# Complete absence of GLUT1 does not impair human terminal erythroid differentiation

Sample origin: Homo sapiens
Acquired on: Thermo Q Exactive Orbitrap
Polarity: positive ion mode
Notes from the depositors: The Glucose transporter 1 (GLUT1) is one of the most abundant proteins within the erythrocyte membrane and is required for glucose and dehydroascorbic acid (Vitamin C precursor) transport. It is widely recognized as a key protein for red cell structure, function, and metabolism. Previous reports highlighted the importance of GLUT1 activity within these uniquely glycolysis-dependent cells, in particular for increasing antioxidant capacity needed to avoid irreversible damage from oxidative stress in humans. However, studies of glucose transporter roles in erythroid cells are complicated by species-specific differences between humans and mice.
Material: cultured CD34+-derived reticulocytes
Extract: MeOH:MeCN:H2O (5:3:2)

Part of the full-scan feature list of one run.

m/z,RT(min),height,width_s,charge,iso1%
140.9665,4.24,1.3e4,2,-,-
261.9948,4.25,2.0e4,7,-,-
560.9140,4.25,1.6e4,5,-,-
131.9510,4.25,1.4e4,21,-,-
87.5064,4.25,1.0e5,11,-,-
141.0852,4.27,1.8e4,4,-,-
126.1028,4.27,2.8e4,16,-,-
435.9489,4.28,1.6e4,20,-,-
100.9575,4.29,1.7e4,7,-,-
185.9890,4.29,1.4e4,2,-,-
232.9801,4.30,1.2e4,9,-,-
78.5012,4.31,5.1e4,7,-,-
187.9598,4.31,1.3e4,2,-,-
203.9517,4.32,1.5e4,5,-,-
156.9825,4.32,1.5e4,10,-,-
143.0703,4.32,1.3e4,4,-,-
195.9304,4.32,1.3e4,3,-,-
526.9535,4.32,1.3e4,4,-,-
593.1572,4.32,1.3e4,5,-,-
192.9795,4.33,1.3e4,6,-,-
520.1395,4.33,1.2e4,2,-,-
149.9528,4.34,2.1e4,18,-,-
146.0271,4.34,1.2e4,2,-,-
407.8493,4.34,1.1e4,3,-,-
141.1272,4.35,1.2e4,7,-,-
212.9568,4.35,1.2e4,3,-,-
151.9497,4.36,1.5e4,11,-,-
159.9651,4.37,2.8e4,13,-,-
164.9949,4.37,1.2e4,16,-,-
758.2206,4.37,1.1e4,6,-,-
91.0282,4.38,1.3e4,6,-,-
115.0506,4.38,1.2e4,5,-,-
99.5317,4.38,1.2e4,4,-,-
119.9754,4.38,1.2e4,19,-,-
132.1021,4.38,9.9e3,2,-,-
71.5304,4.39,1.3e4,6,-,-
195.9121,4.39,1.2e4,30,-,-
83.0395,4.39,1.2e4,5,-,-
140.9854,4.39,8.4e3,4,-,-
72.0288,4.40,1.3e4,4,-,-
103.0871,4.41,1.3e4,5,-,-
144.1019,4.41,1.0e4,3,-,-
110.5221,4.43,4.7e4,2,-,-
97.0101,4.45,2.2e4,18,-,-
129.9537,4.45,1.2e4,9,-,-
110.5221,4.47,4.1e4,2,-,-
192.9794,4.47,1.1e4,3,-,-
269.2109,4.47,9.0e3,5,-,-
203.2230,4.48,8.6e3,7,-,-
195.1227,4.50,9.0e3,6,-,-
115.0393,4.52,8.1e3,6,-,-
97.0095,4.53,1.7e4,6,-,-
141.1272,4.53,1.3e4,24,-,-
156.9825,4.53,1.2e4,25,-,-
129.9522,4.54,9.3e3,10,-,-
114.9485,4.54,8.7e3,3,-,-
140.9856,4.57,8.4e3,5,-,-
184.1445,4.58,9.0e3,5,-,-
668.1758,4.58,8.5e3,3,-,-
108.9143,4.58,7.8e3,3,-,-
117.0549,4.59,9.2e3,11,-,-
95.0498,4.60,7.9e3,3,-,-
296.2218,4.61,1.4e4,37,-,-
126.0665,4.61,1.0e4,4,-,-
86.0972,4.61,9.5e3,6,-,-
154.0973,4.61,9.0e3,7,-,-
181.1223,4.62,9.2e3,3,-,-
193.1224,4.62,8.5e3,8,-,-
129.9586,4.63,8.7e3,7,-,-
103.0395,4.63,1.0e4,25,-,-
134.0448,4.63,9.2e3,6,-,-
229.2162,4.63,8.9e3,3,-,-
106.0503,4.63,8.7e3,5,-,-
195.1380,4.63,8.7e3,9,-,-
560.9140,4.63,8.1e3,7,-,-
703.2137,4.63,7.9e3,12,-,-
324.2167,4.63,7.8e3,5,-,-
91.0509,4.64,1.1e4,16,-,-
79.0550,4.64,9.9e3,20,-,-
73.0293,4.64,8.6e3,7,-,-
165.0911,4.66,9.0e3,10,-,-
84.0896,4.68,6.9e3,5,-,-
313.2733,4.69,1.4e4,7,-,-
200.0786,4.69,1.1e4,17,-,-
369.3513,4.69,9.7e3,11,-,-
135.0807,4.69,8.9e3,3,-,-
155.0703,4.69,8.4e3,6,-,-
115.9644,4.69,1.2e5,3,-,-
117.0913,4.69,1.0e4,31,-,-
121.0287,4.69,8.8e3,12,-,-
70.9427,4.69,8.1e3,6,-,-
183.1379,4.70,9.5e3,10,-,-
508.1884,4.70,9.1e3,8,-,-
156.9746,4.70,8.6e3,9,-,-
120.0558,4.70,8.3e3,6,-,-
97.0096,4.71,1.1e4,8,-,-
66.4916,4.71,9.6e3,5,-,-
111.1173,4.72,9.8e3,19,-,-
668.1765,4.72,9.1e3,8,-,-
137.0596,4.72,8.8e3,10,-,-
119.0858,4.72,7.8e3,7,-,-
348.0700,4.73,1.2e4,10,-,-
356.0686,4.73,7.9e3,5,-,-
122.0604,4.75,6.9e3,6,-,-
115.9644,4.76,1.2e5,5,-,-
97.0099,4.76,1.1e4,5,-,-
85.0849,4.76,9.6e3,17,-,-
280.1623,4.76,9.5e3,14,-,-
163.9980,4.76,8.2e3,4,-,-
115.0870,4.76,8.1e3,3,-,-
229.2162,4.76,7.7e3,6,-,-
165.0912,4.77,8.7e3,7,-,-
73.0293,4.80,6.8e3,4,-,-
128.1071,4.81,7.6e3,4,-,-
109.0289,4.82,8.0e3,3,-,-
130.0170,4.82,8.3e3,7,-,-
193.1225,4.83,7.9e3,3,-,-
119.0858,4.84,9.2e3,3,-,-
348.0702,4.84,7.0e3,3,-,-
184.1445,4.85,8.8e3,12,-,-
521.1358,4.86,9.0e3,13,-,-
163.0753,4.86,8.4e3,9,-,-
324.2168,4.86,8.1e3,4,-,-
106.0503,4.86,7.5e3,6,-,-
80.9485,4.87,1.1e4,12,-,-
187.9239,4.87,8.3e3,5,-,-
91.0509,4.87,8.1e3,4,-,-
131.9510,4.88,8.0e3,5,-,-
90.0090,4.88,2.2e4,3,-,-
668.1765,4.88,9.2e3,5,-,-
759.2215,4.88,8.2e3,3,-,-
156.9907,4.88,8.1e3,5,-,-
276.8965,4.88,7.6e3,8,-,-
136.9312,4.88,7.1e3,11,-,-
151.9496,4.89,1.1e4,11,-,-
152.9624,4.89,8.7e3,3,-,-
70.5152,4.90,1.0e4,13,-,-
97.0098,4.91,1.3e4,9,-,-
195.1379,4.91,7.6e3,3,-,-
119.0858,4.91,7.3e3,3,-,-
82.0659,4.93,8.3e3,5,-,-
